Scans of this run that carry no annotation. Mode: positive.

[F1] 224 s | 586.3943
353.2883 [48];
411.2745 [99];
469.3135 [42];
487.3293 [1000];
502.1115 [41];
533.8306 [46];
568.1000 [112];
569.2736 [181];
574.9562 [44]

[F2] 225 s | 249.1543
110.0428 [54];
136.0713 [491];
161.0937 [107];
164.9200 [77];
186.9852 [64];
193.7779 [55];
207.1210 [65];
212.1632 [48];
249.1544 [1000]

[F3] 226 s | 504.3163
93.0644 [41];
100.1113 [95];
108.0431 [334];
117.0898 [68];
128.9516 [80];
131.0686 [57];
133.0842 [1000];
175.0955 [54];
177.1101 [169];
180.0134 [49];
210.1096 [41];
366.3241 [41];
375.1684 [150];
393.3922 [41];
431.2304 [95];
455.0390 [44]

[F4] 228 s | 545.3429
395.2175 [268];
405.1795 [191];
413.9407 [221];
415.1141 [188];
440.1294 [268];
459.7206 [634];
460.4554 [195];
461.1353 [459];
463.1461 [254];
469.2068 [279];
482.3477 [401];
485.3835 [365];
486.1521 [344];
501.2353 [699];
511.1196 [276];
514.4753 [214];
521.0870 [278];
526.2985 [266];
527.0684 [970];
528.1824 [1000];
534.3580 [198];
536.0052 [294]

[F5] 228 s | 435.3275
98.9829 [444];
114.0900 [41];
208.9502 [42];
209.1612 [33];
210.9470 [133];
212.9441 [47];
226.1882 [29];
322.2443 [188];
339.2710 [27];
435.3266 [1000]

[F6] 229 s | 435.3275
208.8253 [58];
211.0023 [107];
212.8282 [52];
320.9036 [369];
322.8777 [1000];
323.8521 [48];
324.8485 [382];
417.1045 [84]

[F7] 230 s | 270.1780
171.0743 [80];
200.1004 [1000];
229.9208 [108];
270.1818 [139]

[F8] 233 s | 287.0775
177.0693 [1000];
201.2120 [40];
226.9284 [56];
255.1465 [153];
269.0759 [272];
270.2778 [62]

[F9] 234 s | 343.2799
100.9488 [194];
119.0544 [350];
171.0133 [56];
185.0554 [55];
229.0097 [83];
231.1541 [1000];
239.2066 [91];
240.2485 [226];
243.1027 [565];
255.1909 [257];
258.9983 [102];
269.1612 [106];
273.0929 [99];
282.2090 [83];
283.0677 [209];
285.2025 [140];
286.1688 [81];
287.1028 [60];
299.2409 [154];
311.2288 [58];
325.1811 [901];
326.2039 [369]

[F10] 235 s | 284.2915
133.1759 [64];
178.2143 [57];
187.0081 [59];
205.2303 [86];
210.2571 [94];
212.1814 [56];
221.0880 [52];
221.9267 [44];
224.2108 [49];
224.9626 [89];
231.1997 [54];
238.0646 [47];
239.1785 [275];
240.2075 [72];
242.1478 [53];
243.0607 [82];
249.2587 [65];
252.1938 [82];
256.1991 [56];
266.1850 [1000];
267.1771 [800];
284.2956 [159]

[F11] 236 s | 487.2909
114.0898 [194];
228.1565 [65];
319.1057 [108];
375.1664 [1000];
431.2281 [122]

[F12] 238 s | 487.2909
375.2574 [125];
389.0479 [48];
431.1968 [1000];
453.1029 [44];
455.2159 [43];
469.0651 [121];
478.5663 [42];
481.4741 [115]

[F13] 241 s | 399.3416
98.9829 [67];
101.0585 [231];
101.0950 [111];
111.0427 [782];
129.0530 [574];
143.0086 [132];
147.0633 [64];
199.0700 [1000];
255.1919 [158];
267.1182 [61];
299.1577 [343]

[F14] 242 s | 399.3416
129.0500 [169];
199.1108 [87];
255.1437 [1000];
273.1445 [309];
299.1396 [992];
341.2502 [42];
381.2440 [123];
382.2620 [50]

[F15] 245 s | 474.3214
103.0737 [51];
117.0893 [43];
131.0684 [84];
133.0842 [1000];
164.9182 [42];
175.0940 [45];
177.1098 [359]

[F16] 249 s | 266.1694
112.9894 [12];
152.1051 [16];
207.0299 [42];
223.9751 [97];
224.9758 [238];
225.0399 [24];
266.1692 [1000]

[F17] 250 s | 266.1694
163.2082 [57];
175.1694 [68];
207.0903 [309];
222.1121 [145];
224.9836 [766];
230.0961 [63];
231.1268 [52];
234.1291 [76];
238.1952 [82];
248.1550 [1000];
249.1664 [334]

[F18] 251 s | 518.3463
106.9001 [59];
114.0900 [268];
128.9526 [87];
133.0841 [1000];
177.1093 [179];
389.3358 [65]

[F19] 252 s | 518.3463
367.3451 [145];
425.2932 [49];
433.0271 [60];
459.8705 [55];
490.8232 [60];
495.7054 [44];
499.9530 [54];
501.2997 [1000];
501.9596 [62];
503.2668 [174];
509.5499 [198]

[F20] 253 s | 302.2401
117.9669 [791];
135.0787 [935];
157.8798 [702];
178.7802 [693];
186.0240 [895];
191.0233 [907];
241.2366 [1000]

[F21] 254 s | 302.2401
132.1311 [67];
145.0642 [103];
188.1343 [49];
197.9855 [143];
203.2131 [69];
213.2425 [60];
227.1174 [109];
229.2543 [145];
243.1139 [83];
244.2577 [82];
245.0838 [89];
246.2064 [53];
248.9897 [247];
254.2330 [68];
258.1814 [61];
264.9100 [65];
267.1443 [283];
267.9467 [66];
270.2354 [254];
272.9735 [70];
284.2348 [944];
285.2190 [1000]

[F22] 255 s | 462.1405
368.1569 [64];
376.9470 [123];
399.0578 [56];
402.0074 [75];
404.3164 [51];
417.4644 [74];
420.0920 [49];
439.1497 [212];
444.0147 [148];
445.1418 [1000];
456.0556 [55]

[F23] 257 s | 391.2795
71.0677 [57];
113.0256 [281];
148.9265 [846];
166.9257 [190];
261.0662 [195];
279.0601 [1000]

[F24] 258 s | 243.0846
110.0488 [68];
139.1241 [111];
145.1694 [50];
155.1564 [104];
169.1368 [193];
171.0854 [52];
198.0746 [131];
199.1962 [205];
201.0072 [68];
211.0973 [67];
215.2303 [190];
225.1978 [1000];
226.2443 [733]

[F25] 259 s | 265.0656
95.0842 [117];
109.0997 [47];
121.0995 [86];
135.1147 [64];
137.1294 [49];
163.1100 [39];
188.9795 [304];
206.1359 [52];
222.9733 [942];
223.9749 [831];
224.9755 [61];
247.1251 [46];
247.1639 [90];
247.2021 [43];
247.2395 [93];
265.0650 [1000]

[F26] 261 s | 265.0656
169.1740 [48];
177.2018 [58];
179.1413 [49];
181.2108 [51];
206.1871 [156];
207.2312 [72];
219.2176 [90];
223.0533 [62];
227.1289 [47];
229.2590 [102];
233.2426 [52];
247.2063 [1000];
248.0605 [48]

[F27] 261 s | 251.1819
93.0695 [42];
95.0479 [78];
95.0844 [91];
98.9828 [87];
107.0842 [42];
109.0995 [78];
117.0899 [86];
121.0629 [68];
121.0997 [71];
131.0477 [87];
135.1155 [48];
138.9908 [86];
153.0679 [259];
209.9109 [66];
223.9743 [133];
227.9221 [1000];
233.0329 [137];
233.1150 [53];
233.1483 [74];
233.1866 [68];
237.9179 [269];
241.9841 [357]

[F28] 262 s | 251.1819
117.0290 [853];
121.0708 [76];
135.1744 [82];
175.1266 [1000];
191.0955 [45];
193.1273 [159];
205.2227 [67];
207.1486 [45];
209.0772 [70];
215.2017 [65];
219.0992 [51];
233.1980 [899];
234.1116 [119]

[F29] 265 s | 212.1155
113.1414 [108];
125.0647 [70];
130.0716 [483];
134.1624 [81];
138.1759 [125];
142.0959 [1000];
153.0320 [49];
164.9525 [105];
166.1836 [74];
180.1780 [173];
182.1684 [70];
193.1524 [184];
194.2312 [499];
195.0147 [79]

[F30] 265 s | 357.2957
115.0376 [1000];
133.0474 [77];
209.9084 [42];
227.9221 [71];
267.9643 [275];
276.2714 [41];
277.6925 [42];
287.0013 [89];
316.8540 [846];
317.8579 [59];
323.3105 [43];
326.8486 [322];
357.2935 [43]

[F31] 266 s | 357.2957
113.1219 [73];
114.9506 [381];
132.9555 [208];
227.0904 [160];
245.0786 [1000];
257.1632 [47];
339.0732 [130];
340.0878 [58]

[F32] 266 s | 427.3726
101.0585 [536];
111.0427 [1000];
129.0529 [630];
136.0599 [77];
147.0632 [63];
269.2074 [67]

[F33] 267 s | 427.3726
129.0042 [138];
269.1454 [1000];
287.1826 [265]

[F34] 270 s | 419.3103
127.1136 [460];
148.9782 [206];
167.0109 [50];
274.3248 [115];
275.1707 [1000];
293.1324 [469];
359.0450 [62];
360.2587 [40];
377.8748 [51];
383.3626 [56];
401.2238 [132];
402.0174 [112]

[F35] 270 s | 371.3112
101.0584 [385];
111.0426 [1000];
129.0529 [895];
133.0841 [49];
138.9911 [47];
147.0632 [140];
195.0340 [83];
268.2595 [88];
285.0045 [76];
329.0795 [62];
355.0622 [46];
361.9549 [53]

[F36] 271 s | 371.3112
128.9560 [217];
146.9834 [206];
241.0991 [271];
259.1139 [1000];
353.2506 [55];
355.1080 [173]

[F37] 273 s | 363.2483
99.0874 [232];
149.0302 [191];
247.0587 [1000];
265.0707 [127];
305.0975 [66];
345.0593 [248];
346.0122 [65]

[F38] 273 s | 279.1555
95.0846 [211];
109.0998 [224];
121.0997 [146];
123.1155 [94];
125.1231 [112];
133.0273 [119];
149.0214 [1000];
149.1293 [118];
160.1613 [95];
166.1194 [175];
261.1806 [174];
261.2184 [192]

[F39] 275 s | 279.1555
148.9535 [296];
166.1787 [95];
167.0287 [111];
205.0425 [1000];
218.9056 [51];
243.2596 [47];
261.1813 [337];
262.2316 [70]

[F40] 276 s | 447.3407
99.1105 [70];
141.0963 [376];
149.0838 [123];
288.1063 [122];
289.2092 [1000];
307.1292 [456];
317.7983 [68];
349.1324 [49];
359.1718 [43];
384.0379 [66];
387.0449 [206];
391.2351 [82];
401.0138 [52];
402.0217 [46];
403.0558 [64];
410.9631 [60];
415.2343 [55];
419.0516 [65];
429.1162 [425];
430.1685 [97];
431.2044 [224]

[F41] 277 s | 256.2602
117.0934 [44];
129.0492 [40];
159.0741 [1000];
175.0967 [44];
181.0745 [42];
196.0584 [89];
220.2690 [79];
221.1218 [77];
228.2744 [72];
238.1500 [913];
239.2152 [390]

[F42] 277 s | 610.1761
149.0428 [562];
167.0529 [111];
221.0811 [711];
225.0387 [52];
239.0915 [245];
266.9950 [187];
281.0474 [381];
285.0058 [1000];
299.0580 [381];
326.9614 [62];
344.9723 [168];
355.0651 [972];
359.0240 [46];
400.9790 [266];
415.0333 [74];
418.9885 [105]

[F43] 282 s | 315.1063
92.0320 [80];
117.0668 [640];
129.1050 [96];
169.1324 [116];
181.0438 [70];
183.1434 [84];
187.1571 [443];
212.2141 [75];
213.1908 [133];
227.1064 [78];
241.1310 [236];
244.2014 [79];
254.2470 [102];
255.1596 [240];
269.1723 [550];
283.2215 [275];
284.9178 [92];
287.2281 [92];
297.0699 [1000];
298.1562 [557];
301.1058 [92];
306.1506 [75]

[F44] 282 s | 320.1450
105.0687 [80];
114.0901 [82];
124.0743 [1000];
127.0851 [71];
133.0633 [968];
142.0846 [107];
152.1052 [80];
179.0680 [712];
250.1518 [584];
292.1508 [833];
320.1452 [263]

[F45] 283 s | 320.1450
114.0388 [114];
133.0048 [418];
179.0227 [1000];
250.1147 [585];
292.1140 [806];
302.2141 [53]

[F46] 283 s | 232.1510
94.0046 [42];
97.0065 [43];
98.0590 [177];
102.0571 [42];
107.0690 [1000];
157.0736 [212];
158.0939 [133];
170.1152 [886];
173.0936 [111];
174.1252 [332];
200.1038 [291];
214.1194 [65];
214.1771 [264];
227.8830 [47]

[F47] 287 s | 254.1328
112.0817 [62];
150.1584 [44];
155.1773 [68];
156.1457 [55];
157.1791 [70];
172.1317 [51];
184.2173 [73];
209.2225 [70];
210.0048 [56];
212.8350 [83];
218.1485 [72];
219.1207 [102];
222.0751 [73];
226.2156 [75];
236.2349 [1000];
237.1216 [445]

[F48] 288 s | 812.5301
207.9572 [487];
483.2408 [46];
605.5389 [1000];
614.2427 [66];
627.5539 [599];
675.7948 [123];
707.1294 [62];
714.6239 [177];
725.6401 [601];
753.3541 [102];
767.8606 [61];
784.9454 [63];
794.7821 [108];
795.4695 [52]

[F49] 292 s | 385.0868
129.0461 [119];
227.1095 [89];
241.2161 [244];
247.1828 [69];
255.1358 [401];
259.1568 [65];
273.1477 [118];
289.7717 [70];
297.2290 [84];
297.9552 [69];
301.0201 [68];
309.3111 [128];
311.1515 [87];
322.8689 [69];
325.0680 [212];
327.1396 [179];
343.0977 [133];
349.4030 [140];
353.0801 [64];
357.2205 [70];
367.1276 [1000];
368.1023 [179]

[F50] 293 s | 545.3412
339.0850 [203];
369.1994 [168];
385.0416 [174];
408.9729 [148];
448.1668 [151];
455.3752 [189];
459.9061 [578];
460.9857 [519];
469.2334 [163];
483.0666 [345];
484.9586 [297];
486.1725 [237];
487.2034 [385];
493.9802 [156];
500.9278 [638];
502.0680 [457];
510.2849 [418];
525.4918 [149];
527.1552 [1000];
528.1798 [867];
536.0334 [420];
537.0479 [441]

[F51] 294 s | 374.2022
286.1159 [233];
304.1088 [862];
356.1827 [1000];
357.1184 [361];
358.1051 [41]

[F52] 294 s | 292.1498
124.0741 [1000];
142.0843 [113];
262.0694 [68];
292.1493 [159]

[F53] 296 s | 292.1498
124.0317 [1000];
158.0424 [46];
219.9612 [60];
229.9279 [66];
232.0768 [79];
246.2078 [52];
248.1094 [104];
250.9372 [69];
254.8164 [41];
257.1314 [137];
262.1931 [86];
264.2862 [189];
274.1822 [222];
275.1148 [262]

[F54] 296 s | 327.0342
98.9831 [936];
153.0681 [39];
174.9898 [187];
233.0327 [79];
240.1557 [43];
327.0359 [1000]

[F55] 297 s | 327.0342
175.0662 [138];
240.1715 [52];
250.9293 [1000];
253.2365 [45];
269.2507 [155];
270.1606 [51];
309.1876 [165]

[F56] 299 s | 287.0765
159.1228 [41];
177.0649 [1000];
192.9447 [133];
227.0969 [71];
231.0361 [79];
241.2309 [53];
242.9636 [110];
255.0630 [135];
269.0697 [929];
270.0536 [106]

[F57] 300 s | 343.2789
119.0231 [377];
181.1440 [48];
182.9559 [68];
201.1319 [95];
223.0909 [49];
231.1647 [1000];
240.2692 [548];
241.9507 [51];
243.1394 [434];
257.8212 [50];
269.1259 [61];
279.9498 [53];
282.1572 [501];
283.0908 [330];
285.0769 [259];
297.3523 [71];
299.2924 [95];
301.7212 [132];
308.1142 [69];
311.0727 [49];
325.1281 [497];
326.1168 [176]

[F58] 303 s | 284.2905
125.0564 [63];
133.1046 [72];
166.9982 [42];
184.2097 [111];
186.1525 [48];
187.0556 [89];
209.0598 [144];
214.1449 [85];
223.0525 [76];
239.1659 [362];
242.7448 [156];
249.2306 [50];
256.2463 [44];
266.2112 [993];
267.1571 [1000];
268.9261 [79]

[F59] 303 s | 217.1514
99.0795 [51];
107.0843 [46];
111.0427 [121];
114.1264 [141];
117.0644 [46];
124.1105 [24];
125.0945 [61];
138.9906 [22];
142.1209 [448];
155.0683 [418];
156.1362 [35];
156.8878 [24];
157.1204 [160];
158.0099 [22];
168.0998 [71];
173.0785 [267];
174.8982 [19];
175.9828 [43];
177.0060 [57];
185.1258 [72];
199.0941 [39];
217.1518 [1000]

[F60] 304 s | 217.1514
99.0216 [41];
121.0860 [44];
129.9397 [81];
142.1650 [374];
142.9981 [209];
155.0629 [824];
156.1570 [89];
157.9995 [150];
168.0596 [108];
173.0647 [913];
175.9065 [1000];
182.0490 [75];
185.1896 [157];
189.1544 [255];
199.1022 [707];
200.0829 [186]

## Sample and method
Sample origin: Homo sapiens
Instrument: LTQ Orbitrap Velos
Strain: Calu-3
Material: cultured lung cells, lipid extract
Treatment: mock infection
Method: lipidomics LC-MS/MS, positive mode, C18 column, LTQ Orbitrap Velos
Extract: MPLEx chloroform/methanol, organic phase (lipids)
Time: 7 h
Title: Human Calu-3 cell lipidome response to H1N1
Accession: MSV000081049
